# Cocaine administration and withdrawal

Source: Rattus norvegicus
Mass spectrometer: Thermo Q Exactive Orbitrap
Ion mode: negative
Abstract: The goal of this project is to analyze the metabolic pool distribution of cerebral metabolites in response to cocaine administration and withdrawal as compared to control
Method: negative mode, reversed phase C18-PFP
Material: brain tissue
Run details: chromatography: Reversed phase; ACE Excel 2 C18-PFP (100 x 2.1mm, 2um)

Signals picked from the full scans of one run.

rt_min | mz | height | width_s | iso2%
4.33 | 161.0 | 8.3e3 | 4 | -
4.33 | 314.2 | 7.7e3 | 3 | -
4.34 | 423.3 | 1.9e4 | 3 | -
4.34 | 919.5 | 7.5e3 | 2 | -
4.34 | 442.2 | 7.4e3 | 2 | -
4.34 | 411.3 | 6.4e3 | 6 | -
4.34 | 397.3 | 5.9e3 | 3 | -
4.34 | 467.3 | 5.8e3 | 4 | -
4.35 | 211.2 | 6.5e3 | 3 | -
4.35 | 360.1 | 5.7e3 | 3 | -
4.36 | 745.1 | 3.5e4 | 2 | -
4.36 | 329.3 | 8.8e3 | 3 | -
4.36 | 342.1 | 7.1e3 | 4 | -
4.36 | 351.2 | 1.3e4 | 3 | -
4.36 | 252.0 | 1.2e4 | 3 | -
4.36 | 226.2 | 1.1e4 | 2 | -
4.36 | 457.2 | 5.7e3 | 6 | -
4.37 | 410.2 | 1.9e4 | 4 | -
4.37 | 227.2 | 1.1e4 | 5 | -
4.38 | 206.2 | 9.0e3 | 2 | -
4.38 | 254.2 | 5.6e3 | 5 | -
4.39 | 229.2 | 1.5e4 | 2 | -
4.40 | 307.2 | 3.8e4 | 2 | -
4.40 | 390.9 | 1.9e4 | 2 | -
4.40 | 496.8 | 8.4e3 | 3 | -
4.40 | 365.2 | 6.1e3 | 2 | -
4.40 | 413.3 | 1.3e4 | 2 | -
4.41 | 331.2 | 1.8e4 | 2 | -
4.41 | 346.1 | 8.3e3 | 2 | -
4.42 | 297.2 | 1.6e4 | 2 | -
4.42 | 459.4 | 7.2e3 | 3 | -
4.42 | 330.1 | 6.7e3 | 3 | -
4.43 | 350.2 | 6.8e3 | 2 | -
4.44 | 955.7 | 9.8e3 | 4 | -
4.44 | 311.3 | 7.9e3 | 2 | -
4.44 | 188.1 | 1.9e4 | 2 | -
4.44 | 970.8 | 1.6e4 | 4 | 16
4.44 | 304.2 | 1.2e4 | 3 | -
4.44 | 189.1 | 9.0e3 | 3 | -
4.44 | 581.2 | 6.2e3 | 2 | -
4.45 | 187.1 | 2.9e4 | 2 | -
4.45 | 235.2 | 2.2e4 | 2 | -
4.45 | 493.3 | 1.9e4 | 2 | -
4.45 | 808.9 | 9.3e3 | 2 | -
4.45 | 528.3 | 5.9e3 | 2 | -
4.46 | 466.3 | 1.3e4 | 2 | -
4.46 | 239.1 | 8.8e3 | 2 | -
4.46 | 598.8 | 7.0e3 | 2 | -
4.47 | 338.3 | 7.1e3 | 2 | -
4.47 | 355.2 | 2.4e4 | 2 | -
4.47 | 250.8 | 8.8e3 | 9 | -
4.48 | 354.2 | 1.1e4 | 2 | -
4.48 | 808.7 | 5.7e3 | 2 | -
4.50 | 955.0 | 1.8e4 | 3 | -
4.51 | 621.0 | 6.6e3 | 4 | -
4.51 | 447.3 | 6.0e3 | 6 | -
4.51 | 493.3 | 3.0e4 | 2 | 15
4.51 | 235.2 | 2.6e4 | 2 | -
4.51 | 515.2 | 1.8e4 | 2 | -
4.51 | 528.3 | 1.5e4 | 2 | -
4.51 | 598.9 | 1.0e4 | 3 | -
4.51 | 449.3 | 7.3e3 | 2 | -
4.51 | 550.4 | 6.0e3 | 6 | -
4.53 | 355.3 | 1.8e4 | 2 | -
4.53 | 424.3 | 1.7e4 | 2 | -
4.53 | 166.2 | 1.6e4 | 2 | -
4.53 | 439.1 | 7.8e3 | 3 | -
4.54 | 367.2 | 1.1e4 | 2 | -
4.54 | 227.2 | 8.2e3 | 3 | -
4.54 | 461.3 | 6.4e3 | 3 | -
4.54 | 268.1 | 6.1e3 | 2 | -
4.55 | 444.3 | 3.4e4 | 2 | 25
4.55 | 425.1 | 1.5e4 | 2 | -
4.55 | 244.1 | 5.9e3 | 2 | -
4.55 | 607.4 | 5.8e3 | 4 | -
4.55 | 952.1 | 1.8e4 | 1 | -
4.55 | 761.2 | 1.4e4 | 3 | -
4.55 | 436.2 | 1.2e4 | 2 | -
4.55 | 469.2 | 6.2e3 | 4 | -
4.56 | 211.1 | 1.7e4 | 2 | -
4.56 | 392.3 | 1.1e4 | 4 | -
4.56 | 414.2 | 8.8e3 | 4 | -
4.56 | 174.3 | 8.3e3 | 2 | -
4.56 | 634.4 | 5.8e3 | 3 | -
4.57 | 505.3 | 1.4e4 | 2 | -
4.57 | 246.1 | 8.6e3 | 3 | -
4.57 | 250.5 | 8.0e3 | 2 | -
4.58 | 283.3 | 1.0e4 | 5 | -
4.58 | 397.2 | 9.8e3 | 2 | -
4.58 | 842.3 | 7.4e3 | 3 | -
4.58 | 215.2 | 7.2e3 | 2 | -
4.59 | 403.2 | 1.7e4 | 2 | -
4.59 | 307.2 | 9.2e3 | 2 | -
4.59 | 383.2 | 7.2e3 | 2 | -
4.60 | 476.3 | 7.0e3 | 2 | -
4.61 | 446.3 | 1.3e4 | 4 | -
4.61 | 356.5 | 8.7e3 | 8 | -
4.61 | 264.2 | 8.1e3 | 3 | -
4.61 | 419.1 | 6.1e3 | 3 | -
4.62 | 452.2 | 3.0e4 | 5 | -
4.62 | 262.1 | 1.8e4 | 2 | -
4.62 | 474.3 | 1.7e4 | 7 | -
4.62 | 366.2 | 1.1e4 | 6 | -
4.62 | 291.1 | 9.6e3 | 4 | -
4.62 | 278.2 | 8.3e3 | 2 | -
4.62 | 388.2 | 7.7e3 | 10 | -
4.62 | 209.1 | 7.2e3 | 2 | -
4.62 | 580.0 | 6.9e3 | 5 | -
4.62 | 926.0 | 6.1e3 | 5 | -
4.63 | 239.2 | 3.4e4 | 2 | -
4.63 | 557.9 | 1.1e4 | 4 | -
4.63 | 621.4 | 3.3e4 | 2 | 10
4.63 | 424.3 | 1.8e4 | 4 | -
4.63 | 310.4 | 9.6e3 | 1 | -
4.63 | 898.9 | 7.9e3 | 3 | -
4.63 | 297.2 | 7.8e3 | 3 | -
4.63 | 727.1 | 5.9e3 | 4 | -
4.64 | 453.2 | 9.6e3 | 7 | -
4.65 | 586.9 | 3.9e4 | 2 | 16
4.65 | 398.9 | 1.7e4 | 2 | -
4.65 | 609.4 | 1.6e4 | 2 | 17
4.65 | 338.3 | 9.8e3 | 4 | -
4.65 | 421.1 | 7.4e3 | 2 | -
4.65 | 463.4 | 7.1e3 | 3 | -
4.65 | 221.2 | 6.3e3 | 2 | -
4.66 | 671.2 | 9.7e3 | 2 | 23
4.66 | 403.3 | 7.3e3 | 2 | -
4.66 | 649.3 | 6.6e3 | 3 | -
4.66 | 471.1 | 6.3e3 | 6 | -
4.66 | 149.2 | 5.9e3 | 2 | -
4.66 | 299.2 | 2.6e4 | 2 | -
4.66 | 644.7 | 1.1e4 | 3 | -
4.66 | 416.4 | 1.1e4 | 5 | -
4.66 | 522.4 | 9.7e3 | 3 | -
4.66 | 667.4 | 9.5e3 | 3 | -
4.66 | 604.4 | 6.7e3 | 3 | -
4.67 | 417.0 | 2.9e4 | 2 | -
4.67 | 439.2 | 1.5e4 | 3 | -
4.67 | 405.3 | 8.5e3 | 2 | -
4.67 | 651.0 | 6.9e3 | 3 | -
4.67 | 668.3 | 6.7e3 | 3 | -
4.67 | 373.1 | 6.3e3 | 3 | -
4.67 | 473.4 | 5.9e3 | 6 | -
4.68 | 522.8 | 7.8e3 | 4 | -
4.69 | 169.1 | 6.2e3 | 4 | -
4.70 | 974.8 | 8.8e3 | 2 | -
4.70 | 269.1 | 5.7e3 | 2 | -
4.71 | 448.0 | 1.3e4 | 2 | -
4.71 | 167.0 | 1.2e4 | 13 | -
4.71 | 253.2 | 1.0e4 | 3 | -
4.71 | 250.9 | 1.0e4 | 6 | -
4.71 | 492.1 | 6.6e3 | 2 | -
4.72 | 339.3 | 2.8e4 | 2 | -
4.72 | 440.4 | 1.1e4 | 16 | -
4.73 | 271.2 | 1.5e4 | 2 | -
4.73 | 315.2 | 8.7e3 | 4 | -
4.73 | 377.2 | 3.2e4 | 2 | 22
4.73 | 399.2 | 1.0e4 | 2 | -
4.73 | 188.2 | 6.6e3 | 2 | -
4.73 | 207.0 | 6.2e3 | 4 | -
4.74 | 301.2 | 1.0e4 | 3 | -
4.74 | 101.0 | 8.7e3 | 54 | -
4.74 | 395.2 | 5.9e3 | 4 | -
4.76 | 401.1 | 8.4e3 | 10 | -
4.76 | 370.4 | 7.2e3 | 4 | -
4.77 | 484.7 | 6.6e3 | 9 | -
4.77 | 193.1 | 6.0e3 | 2 | -
4.78 | 356.3 | 2.2e4 | 2 | -
4.78 | 303.1 | 2.0e4 | 2 | -
4.78 | 425.3 | 1.7e4 | 2 | -
4.78 | 320.2 | 1.7e4 | 2 | -
4.78 | 340.3 | 6.6e3 | 4 | -
4.80 | 359.3 | 3.2e4 | 2 | -
4.80 | 227.1 | 1.8e4 | 2 | -
4.80 | 350.1 | 1.3e4 | 2 | -
4.80 | 502.3 | 1.0e4 | 2 | -
4.80 | 272.8 | 7.8e3 | 11 | -
4.80 | 418.2 | 6.6e3 | 2 | -
4.80 | 938.4 | 5.9e3 | 3 | -
4.81 | 348.1 | 1.9e4 | 2 | -
4.81 | 315.2 | 1.6e4 | 2 | -
4.81 | 209.1 | 9.7e3 | 3 | -
4.81 | 715.1 | 6.3e3 | 5 | -
4.82 | 506.0 | 2.3e4 | 2 | 15
4.82 | 477.2 | 1.1e4 | 2 | -
4.82 | 527.3 | 8.3e3 | 2 | -
4.82 | 395.3 | 7.0e3 | 2 | -
4.82 | 528.1 | 6.8e3 | 2 | -
4.82 | 526.0 | 6.5e3 | 6 | -
4.82 | 511.2 | 6.0e3 | 3 | -
4.82 | 679.4 | 5.6e3 | 4 | -
4.83 | 428.3 | 1.9e4 | 2 | 17
4.83 | 317.2 | 1.8e4 | 2 | -
4.83 | 402.2 | 1.4e4 | 8 | -
4.83 | 405.4 | 1.2e4 | 2 | -
4.83 | 511.8 | 1.1e4 | 3 | -
4.83 | 229.0 | 1.1e4 | 4 | -
4.83 | 534.1 | 7.5e3 | 3 | -
4.83 | 471.2 | 6.2e3 | 2 | -
4.83 | 327.3 | 1.8e4 | 3 | -
